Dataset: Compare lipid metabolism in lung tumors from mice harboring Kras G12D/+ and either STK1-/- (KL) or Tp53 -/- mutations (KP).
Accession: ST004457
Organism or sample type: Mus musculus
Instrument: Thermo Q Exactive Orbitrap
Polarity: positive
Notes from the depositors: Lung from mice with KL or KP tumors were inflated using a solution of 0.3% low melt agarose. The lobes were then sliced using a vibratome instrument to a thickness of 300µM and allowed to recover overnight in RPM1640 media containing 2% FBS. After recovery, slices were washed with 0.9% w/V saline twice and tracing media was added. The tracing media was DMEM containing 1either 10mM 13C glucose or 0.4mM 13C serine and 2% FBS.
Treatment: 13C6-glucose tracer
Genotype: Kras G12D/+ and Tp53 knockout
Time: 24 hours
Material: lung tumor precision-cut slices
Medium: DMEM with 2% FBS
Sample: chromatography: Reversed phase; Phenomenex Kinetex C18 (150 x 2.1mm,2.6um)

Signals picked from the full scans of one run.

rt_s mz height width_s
757 809.742 7.9e5 17
758 632.525 7.2e6 6
758 747.637 3.9e6 4
758 1448.140 2.0e6 6
758 859.798 1.3e6 12
758 901.786 1.1e6 8
758 618.508 1.0e6 7
758 598.541 9.8e5 6
758 540.503 3.9e6 5
758 946.786 2.8e6 17
758 1457.109 2.3e6 4
758 870.622 2.1e6 18
758 692.524 1.3e6 10
758 763.666 1.0e6 13
758 953.827 8.0e5 4
759 611.535 5.6e6 6
759 573.487 4.5e6 6
759 949.796 4.4e6 18
759 756.635 4.2e6 6
759 811.749 1.9e6 17
759 807.572 1.7e6 7
759 1498.157 1.6e6 5
759 753.629 1.2e6 6
759 551.503 1.1e6 20
759 990.746 1.1e6 4
759 854.781 1.1e6 16
759 808.775 9.5e5 18
759 935.823 8.5e5 12
759 854.720 8.2e5 5
759 1507.123 7.8e5 3
759 862.632 5.9e6 18
759 707.569 4.8e6 6
759 911.826 1.7e6 19
759 906.791 1.3e6 13
759 689.514 1.2e6 4
759 979.852 1.0e6 17
759 1545.112 9.6e5 9
759 738.624 8.5e5 3
760 848.616 4.4e6 5
760 576.498 2.5e6 6
760 1342.928 2.2e6 4
760 1478.094 2.0e6 5
760 846.637 1.5e6 7
760 802.641 1.3e6 5
760 855.784 1.1e6 22
760 845.609 1.1e6 30
760 685.435 1.0e6 5
760 860.803 1.0e6 12
760 591.498 9.5e5 7
760 1624.226 9.0e5 3
760 941.700 8.8e5 5
760 820.643 8.3e5 4
760 690.543 7.6e5 4
760 865.642 3.4e6 8
760 806.569 2.8e6 11
760 1108.772 1.7e6 6
760 1564.166 1.4e6 8
760 827.665 1.4e6 7
760 1588.167 1.3e6 6
760 925.726 1.2e6 11
760 825.660 1.1e6 6
760 563.540 1.0e6 6
760 824.657 9.6e5 3
760 594.508 7.7e5 5
761 779.568 8.7e6 4
761 607.391 1.2e6 6
761 826.663 1.1e6 3
761 1339.882 9.6e5 6
761 1542.962 9.0e5 4
761 1542.218 8.8e5 4
761 798.540 2.5e6 5
761 1546.119 1.8e6 5
761 1552.111 1.7e6 4
761 629.551 1.2e6 6
761 948.790 1.2e6 5
761 927.793 1.1e6 19
761 775.586 1.1e6 6
761 1573.194 7.9e5 7
762 755.578 8.5e6 3
762 804.629 1.7e6 12
762 835.669 1.4e6 7
762 781.619 1.3e6 5
762 647.504 1.2e6 6
762 1467.149 1.2e6 4
762 1549.133 1.0e6 7
762 624.236 8.8e5 3
762 821.646 7.6e5 5
762 665.514 3.2e6 6
762 1574.211 2.2e6 5
762 1578.224 1.9e6 5
762 1562.226 1.5e6 7
762 1325.867 1.0e6 7
763 1508.199 2.4e6 5
763 1510.205 1.7e6 6
763 788.543 1.4e6 16
763 1483.183 1.2e6 7
763 824.616 8.3e6 7
763 776.647 5.1e6 6
763 803.626 3.7e6 11
763 1538.152 2.8e6 5
763 668.524 1.8e6 7
763 787.684 1.2e6 5
763 871.625 1.2e6 20
763 790.694 9.8e5 5
763 1582.215 9.3e5 6
763 1465.139 8.7e5 5
763 816.588 8.3e5 12
764 774.642 5.2e6 6
764 771.630 5.0e6 6
764 1528.111 3.1e6 5
764 1134.788 1.9e6 7
764 1522.118 1.6e6 12
764 1522.171 1.2e6 8
764 1546.164 1.1e6 6
765 1524.195 7.9e6 5
765 784.583 5.8e6 8
765 723.564 5.7e6 5
765 775.645 5.1e6 7
765 770.626 4.4e6 7
765 781.664 2.0e6 7
765 650.513 7.7e5 5
765 777.651 5.3e6 7
765 1560.216 2.5e6 6
765 889.700 1.2e6 7
765 1500.172 1.0e6 11
765 823.670 8.5e5 7
765 828.629 8.0e5 5
766 1514.152 8.0e6 5
766 1556.198 3.1e6 5
766 731.567 2.0e6 9
766 791.698 1.4e6 7
766 1497.161 1.4e6 9
766 788.687 1.2e6 4
766 805.633 1.2e6 10
766 936.750 9.6e5 7
766 690.543 8.9e5 4
766 774.540 6.2e6 6
766 781.583 5.8e6 6
766 1480.111 3.3e6 6
766 1535.217 1.5e6 5
766 882.754 1.4e6 19
766 789.689 1.3e6 6
766 1492.159 8.6e5 5
767 802.574 2.0e6 6
767 725.571 8.0e5 5
767 558.509 5.7e6 5
767 820.586 2.7e6 13
767 910.822 2.2e6 20
767 538.522 1.6e6 5
767 546.549 1.2e6 5
767 1603.235 1.1e6 12
767 549.559 8.1e5 3
767 954.849 8.0e5 6
768 641.514 4.1e6 5
768 644.524 4.1e6 5
768 561.519 2.7e6 5
768 626.513 2.0e6 5
768 623.503 1.7e6 5
768 537.519 1.3e6 4
768 550.563 1.3e6 5
768 534.509 1.1e6 6
768 847.662 1.1e6 10
768 1537.223 1.0e6 4
768 843.648 8.3e6 12
768 526.482 7.5e6 5
768 780.590 6.0e6 6
768 581.599 5.8e6 4
768 599.610 5.0e6 5
768 885.764 2.6e6 15
768 536.516 1.8e6 4
768 544.542 1.3e6 5
768 542.536 1.1e6 3
768 587.540 8.5e5 8
768 543.539 8.3e5 3
769 548.555 1.5e6 5
769 928.735 1.3e6 16
769 535.512 7.7e5 3
769 790.669 1.9e6 2
769 520.472 1.5e6 4
769 1600.224 1.2e6 10
770 617.514 5.1e6 6
770 599.503 4.4e6 6
770 798.649 3.3e6 5
770 1540.164 2.7e6 10
770 735.608 2.0e6 5
770 886.767 1.7e6 16
770 807.635 1.5e6 7
770 1474.120 1.4e6 5
770 850.631 1.3e6 14
770 1553.220 5.6e6 5
770 803.666 4.3e6 6
770 1550.210 4.0e6 5
770 1498.120 3.9e6 5
770 775.630 3.6e6 6
770 697.365 3.4e6 4
770 797.646 2.6e6 7
770 620.524 2.5e6 6
770 1545.192 1.6e6 6
770 711.566 1.5e6 12
770 696.613 1.2e6 3
